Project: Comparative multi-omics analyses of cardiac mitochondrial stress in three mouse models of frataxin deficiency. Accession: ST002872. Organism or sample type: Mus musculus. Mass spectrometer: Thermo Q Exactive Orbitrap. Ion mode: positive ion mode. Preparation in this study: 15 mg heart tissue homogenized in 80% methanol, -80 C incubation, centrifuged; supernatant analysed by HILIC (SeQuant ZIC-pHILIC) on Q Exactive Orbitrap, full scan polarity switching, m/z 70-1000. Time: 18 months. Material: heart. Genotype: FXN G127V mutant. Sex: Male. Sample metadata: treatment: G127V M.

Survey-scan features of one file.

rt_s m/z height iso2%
856 393.299 2.5e4 -
858 146.165 2.8e4 -
858 120.102 2.7e4 -
859 313.064 1.9e5 -
859 128.954 8.6e4 -
859 397.103 4.6e4 -
859 243.983 4.5e4 -
859 433.024 3.3e4 -
860 335.046 3.1e4 -
860 298.944 2.6e4 -
862 249.072 7.3e4 -
862 111.092 4.0e4 -
864 143.118 5.1e4 -
864 127.061 2.9e4 -
866 262.898 5.4e4 -
868 385.068 3.3e4 -
868 300.974 3.1e4 -
868 297.907 2.6e4 -
868 336.140 2.6e4 -
868 768.082 2.3e4 -
870 368.041 2.7e5 -
870 746.099 1.1e5 -
870 390.023 6.6e4 -
870 244.024 6.3e4 -
870 224.992 3.7e4 -
870 284.197 3.4e4 -
870 395.874 3.1e4 -
871 262.888 1.7e5 -
871 382.837 3.0e4 -
871 390.919 2.7e4 -
871 374.941 2.3e4 -
872 142.939 2.9e5 -
872 257.933 7.3e4 -
872 316.952 5.0e4 -
872 292.942 2.7e4 -
872 248.022 2.7e4 -
874 183.965 2.5e5 -
874 479.962 7.4e4 -
874 179.010 2.9e4 -
874 158.913 2.7e4 -
875 355.057 1.7e5 -
875 260.002 1.0e5 -
875 137.983 9.6e4 -
875 320.020 6.2e4 -
875 133.028 6.2e4 -
875 252.977 5.5e4 -
876 356.076 3.2e4 -
876 218.975 2.8e4 -
876 475.007 2.3e4 -
878 606.085 3.2e4 -
881 204.033 8.5e4 -
881 114.063 2.6e4 -
882 164.921 1.1e5 -
882 158.621 5.9e4 -
882 381.995 4.9e4 -
885 133.097 2.8e5 -
886 127.061 2.3e4 -
887 189.135 1.5e5 -
887 187.097 2.4e4 -
889 290.208 4.9e4 -
889 203.151 3.1e4 -
890 297.917 3.4e4 -
890 316.961 2.9e4 -
890 158.922 2.5e4 -
891 262.907 9.3e4 -
891 259.961 6.8e4 -
891 240.925 4.5e4 -
891 243.983 4.2e4 -
891 456.859 2.5e4 -
897 185.022 2.8e4 -
898 260.011 5.2e4 -
900 134.071 5.9e4 -
900 207.078 4.2e4 -
900 195.032 3.7e4 -
900 360.069 3.1e4 -
900 164.067 2.8e4 -
901 146.081 2.8e5 -
901 247.178 4.3e4 -
901 123.594 4.1e4 -
901 145.109 2.5e4 -
901 87.055 2.4e4 -
902 260.172 5.3e4 -
902 313.034 2.7e4 -
904 268.163 8.9e4 -
904 354.008 3.5e4 -
904 275.025 3.2e4 -
904 127.061 2.8e4 -
904 163.108 2.5e4 -
905 236.998 2.8e5 -
905 316.052 1.0e5 -
905 328.057 5.9e4 -
905 297.057 4.1e4 -
906 297.007 4.8e4 -
908 306.076 1.5e5 -
908 356.957 4.2e4 -
908 258.980 4.0e4 -
908 318.040 2.4e4 -
910 248.187 3.0e4 -
920 424.102 8.4e4 -
920 486.064 8.4e4 -
920 508.047 3.0e4 -
923 133.076 2.9e4 -
928 284.960 2.3e4 -
929 220.926 3.1e4 -
929 454.870 2.5e4 -
929 340.020 2.4e4 -
931 325.161 6.4e4 -
932 159.611 4.4e4 -
934 166.055 3.4e4 -
934 114.063 2.4e4 -
939 174.124 3.7e4 -
940 147.121 3.6e4 -
943 365.036 3.4e4 -
943 140.046 2.7e4 -
943 289.041 2.7e4 -
944 313.095 2.7e4 -
946 234.077 2.0e5 -
946 251.085 6.2e4 -
946 331.165 4.4e4 -
946 293.218 3.3e4 -
946 483.006 2.9e4 -
946 385.029 2.6e4 -
946 333.169 2.5e4 -
946 346.045 2.5e4 -
947 358.201 2.7e5 -
947 128.071 1.9e5 -
947 129.102 1.9e5 -
947 289.054 9.6e4 -
947 311.036 6.3e4 -
947 340.190 3.1e4 -
947 349.063 2.6e4 -
947 231.070 2.3e4 -
948 84.081 1.5e5 -
948 148.110 8.9e4 -
948 291.113 8.5e4 -
948 158.165 6.5e4 -
948 286.108 6.1e4 -
948 245.081 5.1e4 -
948 413.165 4.7e4 -
948 324.063 4.5e4 -
948 329.069 4.3e4 -
948 315.188 4.1e4 -
948 429.143 2.9e4 -
948 267.059 2.8e4 -
948 435.147 2.6e4 -
950 229.104 1.1e5 -
950 327.080 9.2e4 -
950 267.071 4.4e4 -
950 387.031 3.6e4 -
950 359.165 3.1e4 -
950 267.113 3.0e4 -
950 363.047 2.9e4 -
950 337.170 2.5e4 -
950 267.063 2.5e4 -
950 154.098 2.3e4 -
951 249.103 3.5e4 -
951 180.102 3.0e4 -
951 138.103 2.3e4 -
952 102.091 1.0e5 -
952 112.076 5.8e4 -
952 99.092 3.6e4 -
952 598.069 3.2e4 -
952 155.045 2.9e4 -
952 387.019 2.6e4 -
952 114.063 2.3e4 -
954 215.223 1.1e5 -
954 151.050 3.0e4 -
956 101.107 2.4e4 -
959 74.071 7.8e4 -
959 163.087 3.1e4 -
963 420.332 2.5e4 -
963 224.088 2.5e4 -
966 183.062 6.3e4 -
967 167.118 2.8e4 -
969 127.087 8.4e4 -
969 124.051 3.5e4 -
970 114.071 2.3e4 -
971 164.136 5.5e4 -
973 140.002 1.0e5 -
973 317.060 8.5e4 -
973 222.001 5.3e4 -
973 175.109 5.2e4 -
973 199.039 5.1e4 -
973 184.046 4.7e4 -
973 180.045 4.5e4 -
973 175.130 4.4e4 -
973 177.066 4.4e4 -
973 319.120 3.4e4 -
973 239.128 3.3e4 -
973 124.024 3.1e4 -
973 70.065 2.8e4 -
973 112.059 2.4e4 -
973 170.118 2.3e4 -
974 219.083 1.9e5 -
974 225.072 1.3e5 -
974 175.127 9.8e4 -
974 149.060 7.5e4 -
974 295.069 4.0e4 -
974 188.128 3.0e4 -
975 155.082 6.9e4 -
975 386.207 6.7e4 -
977 176.117 2.0e5 -
977 158.093 1.8e5 -
977 228.064 3.9e4 -
977 245.072 3.2e4 -
977 257.109 2.9e4 -
977 210.113 2.3e4 -
977 349.231 2.2e4 -
978 130.098 2.7e5 -
978 295.078 9.9e4 -
978 355.086 5.7e4 -
978 179.090 4.0e4 -
978 186.113 2.9e4 -
979 175.112 1.1e5 -
979 153.102 4.2e4 -
979 190.050 4.1e4 -
979 174.113 3.3e4 -
979 259.191 3.1e4 -
979 222.113 2.9e4 -
979 147.092 2.9e4 -
979 377.926 2.7e4 -
979 227.070 2.5e4 -
982 127.098 2.1e5 -
982 314.114 3.6e4 -
982 173.104 2.8e4 -
982 129.114 2.4e4 -
990 151.097 1.8e5 -
991 139.087 8.9e4 -
991 153.077 2.8e4 -
994 331.945 2.5e4 -
994 242.053 2.4e4 -
995 189.135 6.3e4 -
997 184.097 2.3e4 -
1004 264.012 4.7e4 -
1004 198.001 4.0e4 -
1008 169.098 5.4e4 -
1008 240.012 4.2e4 -
1008 293.989 4.0e4 -
1010 297.917 2.3e4 -
1010 456.859 2.3e4 -
1012 275.978 6.2e4 -
1015 454.870 3.8e4 -
1015 351.938 3.0e4 -
1015 173.092 2.4e4 -
1017 96.056 2.3e4 -
1019 166.052 7.4e4 -
1021 298.944 8.7e4 -
1024 200.023 1.0e5 -
1024 240.925 2.6e4 -
1025 122.060 5.0e4 -
1025 281.943 2.5e4 -
1027 156.066 3.3e4 -
1028 88.076 1.5e5 -
1030 140.107 2.3e4 -
1032 168.123 8.3e4 -
1032 114.111 2.8e4 -
1032 118.050 2.3e4 -
1034 96.044 2.0e5 -
1034 162.034 6.4e4 -
1035 176.071 3.6e4 -
1035 307.019 3.4e4 -
1035 165.102 3.1e4 -
1035 148.039 2.9e4 -
1035 210.076 2.4e4 -
1035 80.948 2.4e4 -
1036 180.160 1.4e5 -
1036 107.967 4.4e4 -
1039 126.055 2.3e5 -
1039 90.091 1.7e5 -
1039 138.092 4.1e4 -
1039 89.115 3.2e4 -
1039 120.045 2.3e4 -
1040 94.065 3.9e4 -
1043 203.061 1.1e5 -
1043 315.971 2.5e4 -
1044 183.975 1.1e5 -
1044 206.028 7.2e4 -
1044 204.045 7.2e4 -
1044 374.904 5.7e4 -
1044 339.971 5.1e4 -
1044 185.050 4.2e4 -
1044 146.019 4.2e4 -
1044 204.923 4.0e4 -
1044 296.926 3.9e4 -
1044 338.937 3.5e4 -
1044 187.038 2.7e4 -
1044 284.960 2.6e4 -
1044 284.889 2.4e4 -
1044 376.892 2.3e4 -
1046 222.005 1.4e5 -
1046 262.982 8.8e4 -
1046 186.912 4.0e4 -
1046 344.985 3.2e4 -
1046 148.076 2.8e4 -
1046 224.993 2.4e4 -
1047 104.992 1.2e5 -
1047 150.055 1.2e5 -
1047 247.004 9.6e4 -
1047 329.006 5.5e4 -
1049 186.996 4.9e4 -
1049 133.076 3.4e4 -
1050 393.298 5.3e4 -
1050 182.982 4.0e4 -
1050 144.048 3.9e4 -
1050 134.060 3.8e4 -
1050 144.928 3.2e4 -
1050 162.066 2.9e4 -
1050 136.049 2.9e4 -
1050 260.959 2.8e4 -
1050 246.933 2.6e4 -
1050 127.062 2.5e4 -
1050 233.079 2.5e4 -
